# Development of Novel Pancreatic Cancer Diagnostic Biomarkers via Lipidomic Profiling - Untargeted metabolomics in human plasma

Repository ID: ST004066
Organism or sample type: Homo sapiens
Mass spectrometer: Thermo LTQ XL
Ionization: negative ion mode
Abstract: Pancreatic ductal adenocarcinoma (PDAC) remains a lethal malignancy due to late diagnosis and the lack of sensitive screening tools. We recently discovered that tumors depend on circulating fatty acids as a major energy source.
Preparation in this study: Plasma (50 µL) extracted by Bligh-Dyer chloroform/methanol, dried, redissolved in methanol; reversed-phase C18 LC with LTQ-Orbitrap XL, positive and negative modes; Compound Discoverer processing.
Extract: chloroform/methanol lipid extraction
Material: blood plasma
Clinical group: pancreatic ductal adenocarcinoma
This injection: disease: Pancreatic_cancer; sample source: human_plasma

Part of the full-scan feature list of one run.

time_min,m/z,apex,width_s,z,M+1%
1.15,162.912,3.0e5,5,-,-
1.16,179.055,1.0e6,11,-,-
1.16,225.061,9.3e5,11,-,-
1.16,160.915,4.8e5,7,-,-
1.16,269.087,2.4e5,3,-,-
1.21,102.957,1.8e6,12,-,-
1.21,104.954,6.0e5,12,-,-
1.21,170.944,4.7e5,11,-,-
1.21,228.902,3.9e5,10,-,-
1.21,230.899,2.7e5,7,-,-
1.22,91.004,9.9e5,8,-,-
1.24,238.931,5.0e5,9,-,-
1.24,306.918,2.2e5,3,-,-
1.24,296.889,2.0e5,3,-,-
1.27,112.985,3.2e6,9,-,-
1.27,180.972,6.1e5,7,-,-
1.27,248.959,4.8e5,6,-,-
1.27,128.959,3.3e5,7,-,-
1.29,157.011,4.4e5,8,-,-
1.32,146.983,4.8e5,6,-,-
1.32,89.024,4.2e5,12,-,-
1.32,269.087,2.9e5,6,-,-
1.32,145.019,1.9e5,2,-,-
1.35,150.886,4.2e5,21,-,-
1.35,152.883,3.8e5,21,-,-
1.35,268.800,2.3e5,6,-,-
1.35,210.842,2.3e5,10,-,-
1.35,208.845,1.9e5,14,-,-
1.35,284.774,1.5e5,3,-,-
1.35,266.803,1.4e5,3,-,-
1.37,168.857,1.2e5,3,-,-
1.40,108.902,1.7e5,9,-,-
1.41,197.807,5.6e5,22,-,-
1.41,195.810,4.1e5,22,-,-
1.41,129.055,1.8e5,3,-,-
1.42,162.839,8.0e5,24,-,-
1.44,171.066,3.5e5,6,-,-
1.45,164.836,2.6e5,21,-,-
1.45,199.804,2.5e5,23,-,-
1.52,397.177,1.3e5,2,-,-
1.58,91.004,1.0e6,3,-,-
1.58,160.842,8.2e5,24,-,-
1.59,154.898,1.4e5,21,-,-
1.64,242.175,2.2e5,7,-,-
1.75,410.220,3.3e6,14,-,-
1.78,412.217,1.1e6,14,1,21
1.79,411.224,7.4e5,14,-,-
1.80,420.249,3.7e6,11,1,24
1.80,374.244,4.8e5,11,-,-
1.92,199.804,1.7e5,17,-,-
1.93,164.836,1.5e5,8,-,-
1.93,154.898,1.2e5,10,-,-
1.97,164.907,1.7e5,11,-,-
2.11,236.105,1.5e5,6,-,-
2.13,293.175,2.9e6,10,1,18
2.13,329.151,1.0e6,10,1,18
2.13,361.162,1.2e5,4,-,-
2.14,239.128,6.2e5,9,-,-
2.14,191.107,4.5e5,8,-,-
2.14,351.133,3.2e5,10,-,-
2.20,257.818,1.7e5,30,-,-
2.20,219.845,1.4e5,28,-,-
2.24,255.821,1.8e5,29,-,-
2.29,154.898,1.0e5,23,-,-
2.31,130.957,7.0e4,16,-,-
2.32,164.927,1.8e5,50,-,-
2.32,140.986,8.7e4,46,-,-
2.34,104.954,1.4e5,57,-,-
2.34,232.914,7.2e4,31,-,-
2.37,187.133,1.2e5,57,-,-
2.47,160.915,5.4e4,6,-,-
2.49,166.924,5.4e4,9,-,-
2.50,212.978,9.4e4,54,-,-
2.50,96.960,6.0e4,7,-,-
2.51,91.004,6.0e5,5,-,-
2.53,89.024,6.1e4,3,-,-
2.54,448.305,2.7e5,7,1,29
2.54,170.944,1.0e5,48,-,-
2.72,265.147,1.7e5,7,-,-
2.74,112.985,9.9e5,103,-,-
2.74,91.004,4.7e5,6,-,-
2.74,201.149,8.6e4,48,-,-
2.74,238.931,8.3e4,39,-,-
2.74,158.978,6.3e4,25,-,-
2.75,174.956,2.6e5,64,-,-
2.75,233.154,1.6e5,8,-,-
2.87,215.164,8.4e4,39,-,-
2.97,180.972,1.7e5,53,-,-
2.97,242.943,1.0e5,44,-,-
2.98,239.066,3.8e5,7,-,-
3.00,311.167,1.5e5,13,-,-
3.11,91.004,4.9e5,24,-,-
3.17,391.295,6.6e6,7,1,24
3.17,427.272,1.8e6,7,1,27
3.17,449.254,2.4e5,8,-,-
3.18,454.291,1.9e5,5,-,-
3.19,459.282,3.6e5,8,-,-
3.22,437.289,1.6e5,7,-,-
3.25,295.227,3.0e5,7,-,-
3.25,325.183,2.3e5,11,-,-
3.25,311.221,2.2e5,8,-,-
3.25,395.198,2.0e5,7,-,-
3.28,241.180,8.8e4,4,-,-
3.29,215.164,8.0e4,51,-,-
3.30,250.144,6.6e5,6,1,15
3.32,229.180,1.4e5,88,-,-
3.32,104.954,6.7e4,19,-,-
3.35,343.227,1.8e5,11,-,-
3.36,248.960,1.0e5,30,-,-
3.39,323.170,3.9e5,6,-,-
3.39,313.141,3.1e5,7,-,-
3.39,315.139,1.2e5,4,-,-
3.40,277.165,1.0e5,4,-,-
3.47,297.243,1.9e5,8,-,-
3.47,339.199,1.8e5,10,-,-
3.48,321.210,1.4e5,6,-,-
3.48,345.242,7.1e4,4,-,-
3.53,313.237,7.1e4,11,-,-
3.55,243.196,1.6e5,63,-,-
3.60,512.298,8.3e4,5,-,-
3.64,257.211,1.8e5,54,-,-
3.64,212.978,5.6e4,5,-,-
3.65,319.227,3.0e5,5,-,-
3.65,145.087,5.2e4,8,-,-
3.69,317.211,7.2e4,3,-,-
3.73,473.281,5.2e5,5,1,30
3.73,538.313,2.3e5,5,1,27
3.73,378.240,8.4e4,3,-,-
3.76,269.211,7.0e4,21,-,-
3.81,249.149,3.6e5,4,-,-
3.86,349.241,2.5e5,5,-,-
3.86,524.277,6.4e4,3,-,-
3.88,588.328,1.4e5,5,-,-
3.89,295.227,9.8e4,4,-,-
3.89,500.276,8.8e4,3,-,-
3.89,145.087,6.9e4,22,-,-
3.91,201.149,9.1e4,53,-,-
3.92,564.328,6.9e5,5,1,29
3.92,476.277,1.6e5,5,-,-
3.92,554.300,8.2e4,3,-,-
3.95,285.242,2.8e5,30,-,-
4.00,379.233,8.1e4,3,-,-
4.00,369.204,5.6e4,2,-,-
4.03,102.957,6.4e4,6,-,-
4.03,174.956,4.7e4,5,-,-
4.06,173.118,1.8e5,111,-,-
4.06,187.133,1.1e5,52,-,-
4.06,311.258,8.5e4,18,-,-
4.12,540.329,2.6e6,6,1,26
4.13,452.276,1.9e5,5,-,-
4.13,530.300,1.4e5,9,-,-
4.15,159.102,6.0e4,24,-,-
4.19,297.243,2.0e5,5,-,-
4.21,566.344,5.0e5,5,1,30
4.21,478.293,8.4e4,2,-,-
4.23,301.216,2.6e5,4,-,-
4.24,389.245,1.1e5,3,-,-
4.24,269.211,7.5e4,5,-,-
4.24,313.238,6.1e4,4,-,-
4.26,271.227,8.0e5,5,1,18
4.28,277.216,2.1e5,5,-,-
4.30,180.973,9.4e4,18,-,-
4.30,102.957,7.3e4,15,-,-
4.30,339.289,7.2e4,21,-,-
4.31,436.281,8.6e4,3,-,-
4.31,91.004,7.7e4,8,-,-
4.32,409.271,8.2e4,2,-,-
4.33,201.149,6.7e4,4,-,-
4.34,215.165,5.3e4,4,-,-
4.38,465.339,1.2e5,8,-,-
4.38,325.274,8.7e4,24,-,-
4.39,248.960,6.2e4,8,-,-
4.40,253.216,9.6e4,2,-,-
4.42,187.097,5.8e4,11,-,-
4.43,363.208,3.7e5,4,1,24
4.44,327.232,1.2e6,4,1,25
4.44,395.219,8.4e4,3,-,-
4.48,568.360,7.3e4,2,-,-
4.48,201.149,6.1e4,2,-,-
4.49,479.355,1.2e5,8,-,-
4.49,659.546,1.1e5,6,-,-
4.50,303.232,5.5e5,4,1,21
4.53,349.261,1.0e6,3,1,19
4.54,391.261,4.0e5,3,-,-
4.54,359.290,3.4e5,4,-,-
4.54,393.258,1.2e5,2,-,-
4.55,315.209,1.5e5,2,-,-
4.56,279.232,9.4e5,3,1,19
4.56,313.273,3.7e5,28,-,-
4.56,299.258,3.0e5,6,-,-
4.58,480.308,1.8e5,4,-,-
4.59,568.359,5.1e5,6,1,31
4.59,329.248,2.2e5,4,-,-
4.63,243.196,8.4e4,7,-,-
4.63,257.211,7.8e4,13,-,-
4.63,215.165,6.5e4,8,-,-
4.64,465.302,5.9e5,5,1,28
4.64,173.118,1.5e5,10,-,-
4.64,505.334,1.2e5,7,-,-
4.64,229.180,9.6e4,11,-,-
4.64,187.126,9.4e4,4,-,-
4.64,201.149,8.8e4,8,-,-
4.64,187.097,7.3e4,5,-,-
4.70,329.247,9.4e4,2,-,-
4.70,187.133,7.1e4,2,-,-
4.73,479.318,7.4e4,3,-,-
4.74,299.258,2.6e5,8,-,-
4.78,596.332,1.4e5,4,-,-
4.79,437.303,9.8e4,3,-,-
4.80,255.232,4.5e5,3,-,-
4.80,297.243,1.4e5,8,-,-
4.80,339.289,1.2e5,9,-,-
4.80,301.237,1.2e5,2,-,-
4.81,327.290,4.0e5,11,-,-
4.81,353.305,1.4e5,10,-,-
4.81,367.321,1.2e5,11,-,-
4.81,356.324,9.6e4,10,-,-
4.83,325.274,2.8e5,6,-,-
4.88,112.985,5.4e5,22,-,-
4.88,341.305,4.7e5,11,1,20
4.88,355.320,4.7e5,12,-,-
4.88,369.336,3.7e5,11,-,-
4.88,317.224,3.3e5,5,-,-
4.88,331.263,2.1e5,3,-,-
4.88,381.336,1.3e5,11,-,-
4.88,493.334,1.0e5,2,-,-
4.89,281.248,2.6e6,4,1,19
4.89,327.254,5.1e5,4,-,-
4.89,507.350,1.9e5,4,-,-
4.89,180.973,1.2e5,12,-,-
4.89,395.352,9.8e4,11,-,-
4.90,383.346,2.1e5,6,-,-
4.90,397.367,1.1e5,10,-,-
4.92,334.251,1.3e5,3,-,-
4.93,393.276,1.5e5,3,-,-
4.96,187.097,8.0e4,4,-,-
4.99,229.180,9.3e4,10,-,-
4.99,201.149,8.6e4,7,-,-
4.99,215.165,6.6e4,14,-,-
5.02,377.293,1.2e6,4,1,21
5.02,404.311,1.3e5,5,-,-
5.03,387.321,3.5e5,5,1,23
5.04,564.342,1.4e5,5,-,-
5.04,346.176,1.3e5,5,-,-
5.15,187.097,7.9e4,7,-,-
5.15,187.127,7.7e4,7,-,-
5.16,201.113,4.9e4,13,-,-
5.16,381.336,4.1e4,9,-,-
5.19,173.082,5.8e4,11,-,-
5.23,229.176,8.5e4,11,-,-
5.23,215.158,7.0e4,8,-,-
5.24,159.102,4.6e4,11,-,-
5.25,187.133,8.7e4,5,-,-
5.25,201.143,8.0e4,13,-,-
5.25,250.144,6.7e4,12,-,-
5.26,173.118,1.4e5,19,-,-
5.26,145.087,4.8e4,11,-,-
5.27,243.190,7.3e4,12,-,-
5.30,117.019,5.9e4,9,-,-
5.36,283.263,4.2e5,4,1,19
5.36,329.269,1.0e5,4,-,-
5.36,381.336,8.2e4,9,-,-
5.36,395.351,7.4e4,5,-,-
5.38,397.367,1.9e5,12,-,-
5.38,411.383,1.6e5,11,-,-
5.39,372.303,2.3e5,5,-,-
5.39,383.352,2.3e5,13,-,-
5.39,313.274,9.4e4,17,-,-
5.39,425.398,7.9e4,11,-,-
5.40,353.305,5.7e5,5,1,25
5.42,257.211,1.0e5,6,-,-
5.42,243.159,8.4e4,21,-,-
5.43,271.227,1.0e5,34,-,-
5.43,187.097,9.9e4,12,-,-
5.45,173.118,1.2e5,4,-,-
5.45,321.279,8.3e4,4,-,-
5.45,243.167,8.3e4,3,-,-
5.52,405.313,1.1e5,6,-,-
5.52,419.328,8.1e4,6,-,-
5.52,139.007,7.2e4,35,-,-
5.52,165.019,5.5e4,28,-,-
5.52,257.211,5.0e4,7,-,-
5.53,433.343,7.6e4,7,-,-
5.53,447.360,7.0e4,5,-,-
5.53,391.297,5.8e4,5,-,-
5.53,461.375,5.2e4,5,-,-
5.55,885.546,7.8e4,9,-,-
5.56,243.195,4.0e4,4,-,-
5.61,187.097,5.0e4,3,-,-
5.61,187.126,4.6e4,3,-,-
5.68,215.153,3.4e4,7,-,-
5.70,145.087,2.8e4,6,-,-
5.80,173.118,8.2e4,9,-,-
5.80,341.305,3.1e4,6,-,-
5.82,271.214,4.8e4,11,-,-
5.83,173.082,4.9e4,31,-,-
5.84,173.114,8.0e4,16,-,-
5.84,215.128,4.9e4,20,-,-
5.84,229.144,4.6e4,17,-,-
5.84,117.019,4.6e4,23,-,-
5.84,215.155,4.5e4,13,-,-
5.85,425.398,3.9e4,47,-,-
5.86,187.102,7.8e4,17,-,-
5.86,381.336,4.2e4,3,-,-
5.89,243.166,6.0e4,23,-,-
5.89,201.149,4.9e4,4,-,-
5.89,201.121,4.8e4,4,-,-
5.90,257.199,5.4e4,24,-,-
5.93,243.196,5.9e4,23,-,-
5.93,201.112,4.4e4,9,-,-
5.93,341.305,3.3e4,5,-,-
5.98,719.584,4.1e4,5,-,-
6.03,187.102,6.9e4,11,-,-
6.03,257.211,6.1e4,7,-,-
6.03,271.227,5.3e4,45,-,-
6.03,180.972,3.6e4,8,-,-
6.04,201.142,6.0e4,9,-,-
6.06,243.159,4.4e4,30,-,-
6.09,229.176,7.4e4,40,-,-
6.09,719.531,5.4e4,5,-,-
6.09,341.305,3.1e4,34,-,-
6.13,187.133,7.1e4,11,-,-
6.13,643.553,6.3e4,5,-,-
6.17,201.145,6.8e4,13,-,-
6.18,201.113,3.2e4,13,-,-
6.22,745.547,8.3e4,7,1,44
6.22,215.160,6.1e4,36,-,-
6.27,215.128,3.3e4,6,-,-
6.38,139.007,2.6e4,11,-,-
6.43,229.180,7.5e4,17,-,-
6.43,201.145,7.4e4,5,-,-
6.43,243.191,6.4e4,39,-,-
6.43,201.113,3.3e4,12,-,-
6.43,215.128,3.0e4,9,-,-
6.43,355.320,2.7e4,17,-,-
6.45,180.973,3.9e4,19,-,-
6.45,102.957,2.7e4,7,-,-
6.52,201.149,6.1e4,15,-,-
6.52,383.351,2.8e4,5,-,-
6.62,824.542,6.4e4,6,1,49
6.63,173.118,1.3e5,47,-,-
6.63,159.102,5.0e4,47,-,-
6.63,145.087,4.8e4,47,-,-
6.63,138.019,3.3e4,31,-,-
6.63,212.978,2.8e4,364,-,-
6.63,131.071,2.7e4,12,-,-
6.63,168.989,2.2e4,51,-,-
6.79,91.004,2.0e4,34,-,-
6.79,737.533,1.6e4,7,-,-
6.80,747.562,3.1e5,9,1,42
6.80,381.372,8.7e3,4,-,-
6.81,395.388,9.2e3,5,-,-
6.81,367.357,8.9e3,3,-,-
6.90,850.557,5.3e4,7,1,53
6.96,187.129,3.5e4,16,-,-
6.96,773.579,1.7e4,4,-,-
6.96,313.273,1.5e4,9,-,-
6.96,293.174,1.3e4,9,-,-
6.97,138.019,2.5e4,17,-,-
6.97,776.541,2.5e4,6,-,-
6.98,327.289,1.3e4,9,-,-
7.01,582.508,3.2e4,7,-,-
7.05,826.556,8.9e4,7,1,48
7.08,250.144,1.3e5,34,1,15
7.08,239.066,1.7e4,43,-,-
7.22,802.556,1.4e5,13,1,47
7.30,145.087,3.5e4,9,-,-
7.33,173.118,8.3e4,9,-,-
7.33,138.019,3.2e4,8,-,-
7.33,131.071,2.1e4,8,-,-
7.34,187.133,5.0e4,7,-,-
7.34,159.102,4.0e4,9,-,-
7.34,229.180,3.9e4,9,-,-
7.34,243.191,3.4e4,6,-,-
7.34,187.097,2.4e4,13,-,-
7.34,271.227,2.4e4,10,-,-
7.37,293.175,1.7e4,9,-,-
7.39,243.159,1.9e4,6,-,-
7.47,722.509,5.6e4,5,-,-
7.48,215.164,2.0e4,5,-,-
7.52,423.419,5.3e4,10,-,-
7.52,828.573,4.7e4,19,-,-
7.52,313.274,3.3e4,23,-,-
7.52,341.305,3.0e4,15,-,-
7.52,367.357,2.9e4,6,-,-
7.52,453.430,2.5e4,6,-,-
7.52,369.336,2.2e4,6,-,-
7.53,112.985,1.0e6,7,-,-
7.53,381.372,6.0e4,11,-,-
7.53,748.525,5.9e4,6,1,52
7.53,395.388,5.8e4,10,-,-
7.53,409.403,5.1e4,11,-,-
7.53,257.211,3.8e4,30,-,-
7.53,285.242,3.7e4,28,-,-
7.53,437.434,3.3e4,10,-,-
7.53,129.976,3.1e4,5,-,-
7.53,229.180,3.1e4,7,-,-
7.53,355.320,2.8e4,14,-,-
7.53,451.450,2.6e4,9,-,-
7.58,299.258,4.1e4,24,-,-
